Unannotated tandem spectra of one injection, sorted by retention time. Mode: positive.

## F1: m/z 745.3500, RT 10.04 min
184.070 25, 313.226 14, 344.114 14, 353.279 16, 397.234 17, 455.219 23, 485.333 14, 489.249 12, 527.081 18, 533.538 20, 534.259 12, 555.360 13, 582.393 13, 625.454 16, 642.475 13, 655.558 18, 659.689 15, 660.371 14, 685.485 60, 687.342 999, 688.541 17, 689.404 18, 701.271 17, 702.709 12, 706.706 15, 726.503 37, 727.546 317, 728.691 233

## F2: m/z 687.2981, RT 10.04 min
147.117 28, 189.031 15, 189.164 15, 198.993 267, 239.048 31, 245.094 22, 275.024 25, 331.087 323, 387.150 803, 519.111 199, 575.174 903, 631.237 999, 687.300 190

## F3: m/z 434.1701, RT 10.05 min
163.061 123, 181.072 15, 237.080 999, 281.050 15, 311.100 10, 385.117 18

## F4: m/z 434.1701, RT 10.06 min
237.054 242, 311.102 14, 385.103 999, 416.946 365

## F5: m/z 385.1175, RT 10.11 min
147.066 26, 149.045 93, 163.061 999, 167.056 14, 181.071 163, 206.167 12, 237.080 53, 281.052 242, 297.047 34, 299.062 137, 324.327 16, 328.205 27, 329.094 12, 329.209 27, 385.117 30

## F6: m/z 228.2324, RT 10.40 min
97.049 57, 170.135 130, 175.106 278, 186.222 45, 193.200 913, 210.150 359, 211.107 999

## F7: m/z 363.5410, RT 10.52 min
90.126 999, 109.102 422, 352.951 328

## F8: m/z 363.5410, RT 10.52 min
89.109 75, 123.157 92, 133.113 101, 149.012 62, 193.125 78, 195.163 137, 205.088 66, 207.213 56, 219.208 85, 233.099 68, 245.228 56, 247.170 395, 249.233 89, 265.182 94, 275.044 95, 276.341 61, 279.044 112, 288.014 66, 303.254 151, 305.133 135, 306.050 91, 307.160 220, 317.202 120, 319.298 137, 321.208 143, 327.001 343, 328.018 70, 344.911 999

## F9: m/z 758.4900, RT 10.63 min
281.153 250, 374.262 385, 429.141 118, 433.442 114, 503.193 202, 505.290 999, 538.426 124, 539.476 183, 540.438 282, 673.346 263, 674.266 116, 695.300 110, 697.585 134, 698.411 127, 699.466 212, 700.521 226, 701.523 168, 702.577 229, 703.494 144, 714.249 113, 715.147 170, 719.491 160, 720.170 193, 723.644 136, 726.739 108, 739.908 394, 740.666 222, 741.638 902

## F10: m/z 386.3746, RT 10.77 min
99.108 56, 107.141 61, 123.149 77, 137.128 48, 138.118 59, 161.153 68, 209.060 51, 234.857 89, 255.089 127, 256.187 189, 257.200 430, 258.152 89, 299.221 57, 309.368 59, 326.162 222, 327.258 156, 329.191 49, 331.181 377, 341.310 67, 343.064 56, 344.170 55, 345.131 87, 350.346 50, 351.210 215, 355.955 59, 358.347 159, 368.254 432, 369.208 999

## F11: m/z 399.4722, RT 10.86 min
101.096 104, 115.072 87, 123.042 179, 125.000 117, 143.011 241, 146.093 722, 147.096 169, 170.958 82, 177.923 80, 181.084 153, 183.063 216, 189.802 70, 199.074 799, 209.080 166, 210.149 83, 213.055 999, 214.058 135, 214.087 265, 254.934 81, 267.121 456, 270.149 211, 277.773 79, 281.138 113, 296.295 161, 299.163 181, 339.290 260, 358.443 147, 388.356 94

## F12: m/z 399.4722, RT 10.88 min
115.020 36, 123.048 25, 183.124 27, 195.152 32, 199.114 141, 207.265 22, 213.129 22, 225.039 33, 251.207 34, 255.148 72, 267.247 64, 269.035 56, 273.291 26, 295.686 25, 299.138 999, 300.242 29, 302.201 23, 311.282 539, 325.230 49, 339.146 120, 341.289 42, 343.201 59, 353.344 83, 363.126 30, 367.294 29, 376.442 68, 381.274 305, 382.251 98

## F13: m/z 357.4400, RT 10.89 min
209.150 99, 225.174 185, 239.108 80, 265.027 94, 267.250 84, 269.269 151, 283.152 166, 295.141 87, 297.373 95, 301.138 142, 310.387 718, 311.332 999, 313.292 85, 321.358 116, 325.219 98, 329.204 111, 339.130 773

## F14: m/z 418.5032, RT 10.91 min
98.975 94, 174.150 14, 180.102 15, 227.277 11, 357.435 152, 358.314 22, 358.682 17, 375.440 36, 376.456 999, 377.460 362, 394.466 10, 400.315 20

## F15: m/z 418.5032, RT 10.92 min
341.134 38, 360.435 101, 361.237 26, 376.431 999, 383.371 70, 386.367 34, 399.087 29, 400.327 204, 401.234 344

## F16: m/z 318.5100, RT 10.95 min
95.128 999, 118.141 57, 121.112 56, 156.156 124, 218.757 59, 298.307 44

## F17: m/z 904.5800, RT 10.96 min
221.171 36, 385.318 25, 441.464 19, 468.315 18, 524.316 56, 584.461 25, 585.386 54, 630.329 21, 635.394 44, 676.994 72, 685.430 24, 686.303 42, 742.510 20, 754.117 24, 755.720 18, 782.487 35, 799.568 44, 800.478 277, 804.497 22, 819.069 20, 843.844 34, 844.658 29, 845.951 35, 856.618 299, 857.585 54, 886.599 106, 887.670 999, 892.420 22

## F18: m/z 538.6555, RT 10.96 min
105.107 10, 131.112 52, 132.096 419, 132.118 298, 146.112 562, 147.116 11, 160.128 10, 164.145 26, 184.074 23, 205.149 20, 206.155 999, 207.159 22, 238.182 109, 419.855 14

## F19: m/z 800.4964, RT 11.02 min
219.201 38, 365.446 39, 481.325 81, 483.237 42, 494.684 40, 522.602 37, 524.310 98, 573.455 36, 582.342 75, 610.234 37, 640.695 48, 650.380 68, 684.283 46, 708.491 44, 715.378 164, 718.303 42, 737.409 112, 740.721 244, 741.643 59, 742.617 141, 744.486 999, 756.642 103, 764.457 539, 765.313 44, 768.725 53, 782.614 247, 783.595 82, 791.339 36

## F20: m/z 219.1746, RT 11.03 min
109.145 77, 111.120 71, 121.157 48, 123.112 70, 159.053 189, 161.143 434, 163.136 144, 173.213 176, 175.019 95, 177.160 334, 178.057 63, 183.184 125, 191.150 427, 201.102 999, 203.153 714

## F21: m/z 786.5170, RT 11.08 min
162.981 212, 198.908 199, 252.076 192, 271.777 196, 311.295 444, 342.376 232, 467.451 200, 487.310 215, 514.380 197, 521.901 199, 644.327 199, 748.433 999

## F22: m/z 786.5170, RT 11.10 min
311.282 260, 350.181 157, 435.354 91, 467.142 243, 468.183 321, 469.115 116, 568.310 999, 636.353 229, 640.757 112, 652.353 95, 656.456 190, 688.471 102, 701.268 351, 702.201 128, 704.423 156, 705.428 131, 710.541 194, 723.182 117, 724.213 144, 726.453 325, 727.569 227, 728.595 825, 730.222 290, 731.236 175, 748.524 756, 750.473 402, 768.516 814, 769.580 554

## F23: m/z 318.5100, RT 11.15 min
86.108 129, 112.064 445, 134.144 113, 157.120 126, 161.159 209, 165.217 185, 169.118 189, 202.259 199, 223.264 999, 276.164 179, 300.227 359

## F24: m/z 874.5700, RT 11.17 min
219.251 111, 468.089 177, 503.199 440, 521.298 61, 524.353 685, 534.371 54, 552.360 342, 589.321 63, 590.224 94, 630.443 96, 729.314 55, 744.500 80, 770.608 436, 788.789 54, 798.681 54, 799.623 98, 800.592 999, 801.599 168, 814.595 116, 815.968 88, 816.667 55, 828.805 99, 830.204 57, 838.569 115, 842.674 52, 856.045 100, 856.791 267, 857.575 326

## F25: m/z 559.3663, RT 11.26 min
215.190 51, 223.171 47, 253.091 56, 269.244 56, 341.089 77, 343.099 34, 353.206 51, 367.302 45, 371.283 45, 427.270 49, 429.263 107, 469.294 39, 471.335 40, 474.278 45, 485.423 50, 499.237 192, 500.265 53, 501.348 119, 503.339 100, 514.702 37, 521.332 47, 523.410 54, 527.311 59, 540.743 99, 541.480 654, 542.442 346, 550.696 67, 559.369 999

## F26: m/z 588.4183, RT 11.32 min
209.118 112, 211.880 85, 265.154 86, 282.293 131, 304.944 99, 363.143 113, 381.115 103, 399.418 94, 439.441 100, 441.368 123, 458.225 130, 484.201 92, 501.224 799, 502.360 167, 503.262 191, 506.169 93, 524.331 105, 525.300 184, 527.554 171, 528.375 272, 529.486 90, 530.418 139, 552.793 188, 553.440 239, 560.327 100, 569.393 427, 570.510 999, 571.474 742

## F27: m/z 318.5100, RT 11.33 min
96.104 436, 121.118 517, 154.187 217, 157.033 435, 198.230 183, 215.230 285, 230.206 198, 233.063 213, 234.845 262, 243.247 403, 273.282 249, 276.164 201, 301.230 999, 316.122 379

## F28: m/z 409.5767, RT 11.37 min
108.125 52, 109.095 999, 110.060 25, 376.029 19, 376.720 379, 378.329 24, 391.368 122

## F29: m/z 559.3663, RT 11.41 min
214.102 11, 313.100 19, 321.343 13, 335.263 11, 352.796 15, 358.839 11, 371.307 13, 427.168 14, 429.258 23, 441.399 10, 444.743 20, 461.319 21, 465.380 15, 474.136 22, 483.252 11, 485.846 13, 499.367 50, 501.139 30, 503.234 999, 504.290 38, 523.189 14, 538.770 13, 541.358 93, 542.419 72

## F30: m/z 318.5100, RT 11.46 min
151.174 142, 157.192 324, 169.207 310, 176.208 159, 192.231 134, 200.208 139, 203.059 169, 223.024 511, 243.184 150, 283.247 165, 301.253 999, 315.392 201

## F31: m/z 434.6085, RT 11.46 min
116.101 22, 133.128 28, 134.134 999, 135.137 14

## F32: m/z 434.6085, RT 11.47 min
133.170 24, 134.112 999, 135.095 38, 415.800 83

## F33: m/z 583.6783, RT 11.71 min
219.156 376, 300.881 95, 309.111 74, 337.274 89, 339.125 119, 353.344 74, 355.229 81, 453.304 100, 455.244 141, 463.306 94, 497.918 138, 499.079 222, 509.272 130, 520.076 81, 521.246 152, 523.240 321, 524.026 93, 524.906 413, 525.665 999, 539.213 235, 540.084 84, 547.177 373, 548.101 188, 551.497 199, 553.307 121, 565.267 648, 566.459 195, 568.256 168

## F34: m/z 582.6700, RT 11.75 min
239.100 77, 349.173 76, 366.737 108, 396.245 99, 408.153 74, 439.234 76, 450.484 116, 455.356 211, 481.500 100, 494.127 87, 495.377 210, 497.166 192, 501.359 133, 505.397 79, 509.287 118, 519.192 83, 522.615 414, 523.749 402, 524.752 999, 526.270 186, 539.353 123, 546.295 111, 547.327 549, 550.570 92, 552.093 253, 564.328 722, 565.370 794, 566.408 109

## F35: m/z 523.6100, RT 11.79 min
133.084 52, 134.091 47, 136.106 25, 137.113 20, 162.111 40, 163.095 37, 163.117 475, 164.102 47, 164.123 612, 173.080 24, 174.086 18, 190.106 15, 191.090 37, 191.112 58, 192.096 49, 192.118 54, 204.100 111, 205.106 780, 206.112 999, 207.118 191, 223.139 245, 224.145 558, 225.150 15, 491.589 25, 504.597 48, 505.605 59, 523.614 28

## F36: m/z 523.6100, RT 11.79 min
163.117 31, 164.113 35, 192.168 11, 204.127 26, 205.122 138, 206.107 187, 207.090 42, 223.152 201, 224.111 425, 225.127 13, 464.192 12, 490.598 281, 491.569 999, 505.611 219

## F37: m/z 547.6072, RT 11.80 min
529.247 664, 530.298 999

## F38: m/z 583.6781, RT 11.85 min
287.106 80, 311.218 92, 353.142 55, 371.313 136, 425.085 42, 433.270 46, 452.143 58, 467.124 62, 494.672 38, 499.082 170, 500.047 62, 500.779 41, 503.232 51, 507.264 69, 511.292 44, 521.362 50, 524.473 108, 525.487 550, 526.532 122, 527.341 92, 541.203 62, 548.314 38, 549.412 80, 552.300 53, 553.232 39, 566.384 266, 567.475 999, 568.216 40

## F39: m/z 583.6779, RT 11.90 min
219.169 884, 253.211 174, 283.276 240, 311.358 360, 321.282 194, 325.224 213, 351.243 297, 397.179 316, 433.309 173, 437.293 220, 456.306 189, 495.210 235, 497.513 227, 498.764 643, 509.343 232, 523.181 845, 524.355 730, 525.386 886, 526.275 376, 537.387 296, 538.710 220, 539.494 279, 540.490 259, 547.369 200, 551.487 579, 565.546 999, 566.456 756, 567.430 316

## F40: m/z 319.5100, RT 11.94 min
81.081 93, 95.100 120, 97.132 24, 109.110 115, 121.162 56, 123.124 113, 147.192 23, 165.205 49, 175.140 25, 189.168 27, 191.244 41, 203.228 30, 221.221 72, 231.149 15, 235.222 49, 237.281 15, 247.145 22, 259.210 10, 261.255 20, 263.200 57, 273.303 23, 277.239 33, 301.311 999, 302.313 39

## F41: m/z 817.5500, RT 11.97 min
219.161 85, 576.246 713, 614.321 12, 631.682 144, 632.328 999, 632.953 30, 687.752 57, 688.391 242, 799.653 10, 800.617 19

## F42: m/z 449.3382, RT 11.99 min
99.096 67, 141.134 59, 169.100 81, 177.187 51, 221.185 71, 267.334 57, 281.171 66, 290.195 155, 291.277 140, 295.108 77, 309.313 58, 361.260 146, 364.083 90, 365.095 79, 377.270 60, 389.230 370, 390.249 80, 391.290 202, 393.122 223, 394.015 56, 403.258 78, 405.330 150, 406.090 89, 413.173 169, 417.353 114, 421.494 59, 431.265 999, 432.285 141

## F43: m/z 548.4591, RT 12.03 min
210.099 82, 386.225 128, 406.271 76, 459.068 134, 463.115 200, 464.059 93, 471.400 190, 472.455 129, 485.445 143, 487.517 92, 488.349 391, 489.438 332, 490.447 999, 491.425 87, 502.163 93, 503.251 104, 504.330 116, 506.750 82, 512.439 112, 513.160 254, 516.582 144, 528.102 91, 529.645 171, 530.568 626, 531.430 710, 537.207 77, 539.876 76, 542.828 136

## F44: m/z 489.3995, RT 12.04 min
133.085 30, 134.091 40, 135.100 15, 136.106 42, 162.111 192, 163.096 50, 163.117 676, 164.101 48, 173.079 21, 174.086 21, 190.106 37, 191.091 12, 191.112 77, 192.096 39, 204.100 55, 205.106 999, 206.112 969, 207.116 11, 222.133 12, 223.139 669, 428.373 50, 429.379 209, 470.384 25, 471.393 37

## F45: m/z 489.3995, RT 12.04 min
163.214 45, 204.198 32, 205.225 279, 206.168 216, 223.165 999, 428.502 101, 429.417 217, 456.436 327, 457.389 819, 470.458 140, 471.432 201

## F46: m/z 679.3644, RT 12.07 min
292.167 62, 325.220 66, 359.200 46, 409.358 75, 445.284 62, 453.021 47, 479.279 45, 491.268 87, 507.447 69, 528.922 90, 531.774 49, 535.237 55, 549.293 76, 575.409 88, 579.096 48, 589.626 45, 594.385 171, 597.584 46, 607.163 71, 619.356 241, 621.413 104, 623.505 112, 634.865 90, 647.366 48, 649.401 46, 660.873 57, 661.542 315, 662.421 999

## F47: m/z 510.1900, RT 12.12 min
163.060 13, 223.053 41, 224.056 44, 237.031 18, 237.080 999, 238.081 326, 239.077 737, 279.116 17, 279.757 11, 280.116 21, 311.099 26, 313.096 34, 370.415 12, 453.121 15, 454.128 78, 461.133 28, 499.290 11, 510.190 148

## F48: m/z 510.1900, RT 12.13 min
237.057 120, 238.102 57, 239.076 110, 313.126 15, 453.123 13, 454.107 44, 460.316 56, 461.168 999

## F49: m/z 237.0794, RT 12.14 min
107.082 27, 109.121 152, 113.097 53, 121.139 42, 123.157 91, 126.133 26, 129.150 42, 135.063 23, 138.157 24, 139.053 32, 145.058 22, 153.200 57, 159.074 32, 165.216 41, 166.132 29, 172.207 21, 173.207 37, 177.139 217, 179.179 177, 180.212 83, 191.144 64, 193.105 20, 195.132 138, 201.220 55, 205.161 45, 218.115 41, 219.123 999, 220.144 211

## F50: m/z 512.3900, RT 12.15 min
237.110 62, 238.125 34, 239.137 122, 240.105 37, 241.114 63, 452.253 34, 462.350 68, 463.125 999, 494.328 46, 495.375 316

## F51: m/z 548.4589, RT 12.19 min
291.153 132, 320.293 114, 341.215 83, 375.189 113, 409.114 104, 429.276 104, 446.387 82, 447.261 149, 461.354 113, 463.131 330, 464.011 100, 473.271 84, 476.366 83, 482.563 88, 485.122 109, 488.362 374, 489.288 346, 490.384 258, 491.234 165, 504.131 274, 512.203 225, 513.291 337, 526.181 84, 530.417 999, 531.301 740, 539.320 138, 540.031 169, 542.880 107

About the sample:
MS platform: LTQ Velos ETD
Sample: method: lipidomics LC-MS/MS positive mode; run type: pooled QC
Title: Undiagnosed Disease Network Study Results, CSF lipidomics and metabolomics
